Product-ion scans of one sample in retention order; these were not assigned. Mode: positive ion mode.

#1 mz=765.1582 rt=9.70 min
top [over 60%]: 765.156
mid [5 to 25%]: 371.099 / 357.069 / 356.073 / 355.068 / 301.056 / 300.061 / 299.060 / 225.041 / 223.060

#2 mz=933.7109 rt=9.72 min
top [over 60%]: 845.631
high [25 to 60%]: 933.724 / 915.716 / 846.629 / 335.220
mid [5 to 25%]: 916.716 / 793.603 / 681.512 / 680.502 / 485.361

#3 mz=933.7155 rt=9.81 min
top [over 60%]: 845.629
high [25 to 60%]: 933.714 / 915.711 / 846.635 / 335.217
mid [5 to 25%]: 916.704 / 804.627 / 653.479 / 485.361 / 317.207

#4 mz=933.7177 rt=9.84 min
top [over 60%]: 931.226 / 930.226
high [25 to 60%]: 845.626
mid [5 to 25%]: 933.716 / 929.220 / 916.715 / 915.701 / 847.620 / 846.628 / 804.622

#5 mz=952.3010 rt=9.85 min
top [over 60%]: 541.122
high [25 to 60%]: 616.138 / 615.145 / 543.117 / 542.120 / 467.100 / 433.077 / 355.071
mid [5 to 25%]: 434.074 / 429.091

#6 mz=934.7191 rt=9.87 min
top [over 60%]: 934.722 / 932.224 / 931.226 / 845.626
high [25 to 60%]: 930.225 / 916.700 / 915.713 / 846.636 / 805.624 / 804.620

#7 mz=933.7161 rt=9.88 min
top [over 60%]: 933.719 / 845.629 / 804.630
high [25 to 60%]: 931.226 / 930.226 / 846.632 / 805.636 / 803.604 / 653.472 / 335.221

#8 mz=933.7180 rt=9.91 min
top [over 60%]: 933.717 / 845.628 / 804.625
high [25 to 60%]: 931.241 / 916.718 / 915.715 / 846.635 / 805.628 / 803.616 / 680.502

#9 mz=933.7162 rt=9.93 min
top [over 60%]: 933.715 / 846.629 / 845.627
high [25 to 60%]: 915.703 / 805.629 / 804.627 / 764.587 / 653.477 / 335.216
mid [5 to 25%]: 680.495

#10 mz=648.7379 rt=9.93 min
top [over 60%]: 648.734
mid [5 to 25%]: 646.727 / 356.382
low [up to 5%]: 645.479 / 340.391 / 338.365 / 321.150 / 249.141 / 123.120

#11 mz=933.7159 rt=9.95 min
top [over 60%]: 933.718 / 846.627 / 845.626
high [25 to 60%]: 916.702 / 915.702 / 804.621 / 335.218
mid [5 to 25%]: 847.633 / 764.585 / 653.472

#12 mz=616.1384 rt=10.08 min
top [over 60%]: 616.137 / 358.068 / 357.062
high [25 to 60%]: 356.072 / 301.060 / 286.006 / 241.092 / 240.100 / 239.095 / 167.055

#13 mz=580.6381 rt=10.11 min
top [over 60%]: 580.638 / 578.658 / 300.327
mid [5 to 25%]: 577.665 / 562.623 / 325.361 / 324.360 / 301.335 / 296.333 / 295.302

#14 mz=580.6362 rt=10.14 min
top [over 60%]: 578.650 / 300.327
high [25 to 60%]: 580.640
mid [5 to 25%]: 328.361 / 312.360 / 301.326 / 296.330 / 282.283 / 268.305 / 267.268

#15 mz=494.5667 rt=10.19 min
top [over 60%]: 494.561
mid [5 to 25%]: 300.334 / 282.311
low [up to 5%]: 492.548 / 492.419 / 426.816 / 336.816 / 284.329 / 242.286 / 140.150

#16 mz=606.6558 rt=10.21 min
top [over 60%]: 606.650
mid [5 to 25%]: 604.684 / 418.989 / 328.356 / 296.329
low [up to 5%]: 590.652 / 355.066 / 267.270 / 239.091 / 167.055

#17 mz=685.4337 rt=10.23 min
top [over 60%]: 685.431

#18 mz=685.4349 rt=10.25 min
top [over 60%]: 685.440

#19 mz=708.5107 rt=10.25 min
top [over 60%]: 607.384 / 551.322 / 495.260
high [25 to 60%]: 663.447 / 608.388 / 552.325 / 496.265
mid [5 to 25%]: 664.454 / 553.327 / 439.200

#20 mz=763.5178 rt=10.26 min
top [over 60%]: 101.072
mid [5 to 25%]: 760.821 / 621.530 / 498.372 / 222.230 / 184.074 / 137.126 / 109.097 / 102.128 / 95.049

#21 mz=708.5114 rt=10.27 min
top [over 60%]: 607.390 / 551.326 / 495.263
mid [5 to 25%]: 664.453 / 663.454 / 608.388 / 552.332 / 497.268 / 496.266 / 439.204

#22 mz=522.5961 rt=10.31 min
top [over 60%]: 522.594
mid [5 to 25%]: 520.580 / 370.373 / 352.354 / 328.354 / 296.328 / 270.315 / 268.299
low [up to 5%]: 506.572 / 239.237

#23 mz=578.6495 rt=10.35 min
top [over 60%]: 578.653 / 300.326
mid [5 to 25%]: 576.628 / 562.610 / 328.362 / 326.375 / 324.365 / 301.334 / 270.313 / 268.303

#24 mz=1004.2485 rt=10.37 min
top [over 60%]: 1004.242
high [25 to 60%]: 359.029 / 357.067 / 356.066 / 355.067
mid [5 to 25%]: 430.085 / 373.095 / 360.029 / 299.060 / 285.011

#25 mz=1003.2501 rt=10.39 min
top [over 60%]: 1003.246
high [25 to 60%]: 357.067 / 356.072 / 355.071 / 299.061
mid [5 to 25%]: 429.086 / 371.101 / 361.027 / 360.026 / 359.031

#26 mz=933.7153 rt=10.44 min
top [over 60%]: 805.590
high [25 to 60%]: 931.228 / 806.601
mid [5 to 25%]: 933.708 / 930.234 / 915.729 / 807.593 / 653.437 / 527.350 / 415.276

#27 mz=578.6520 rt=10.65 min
top [over 60%]: 578.648
high [25 to 60%]: 300.326
mid [5 to 25%]: 576.644 / 324.369 / 301.323 / 282.273 / 270.321 / 268.302
low [up to 5%]: 575.442 / 326.378

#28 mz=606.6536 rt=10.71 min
top [over 60%]: 606.652
mid [5 to 25%]: 355.068 / 328.353 / 296.335 / 282.313 / 267.266
low [up to 5%]: 604.678 / 352.399 / 340.394 / 323.331

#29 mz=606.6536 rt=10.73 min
top [over 60%]: 606.652
mid [5 to 25%]: 604.646 / 352.387 / 340.396 / 328.358 / 323.324 / 296.334 / 267.265
low [up to 5%]: 352.352 / 284.328

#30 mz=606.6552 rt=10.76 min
top [over 60%]: 606.653
mid [5 to 25%]: 604.665 / 328.361 / 323.321 / 267.263
low [up to 5%]: 590.669 / 352.388 / 340.407 / 300.325 / 282.317

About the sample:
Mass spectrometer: maXis
Study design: Fungus gardens of the ant Trachymyrmex septentrionalis colonized with the fungal strain JKS1884 were deconstructed into many sub-samples and extracted for metabolomics. The design maps chemistry across fungus garden pieces, with ants, blanks and standards as controls.
Run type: blank
Method: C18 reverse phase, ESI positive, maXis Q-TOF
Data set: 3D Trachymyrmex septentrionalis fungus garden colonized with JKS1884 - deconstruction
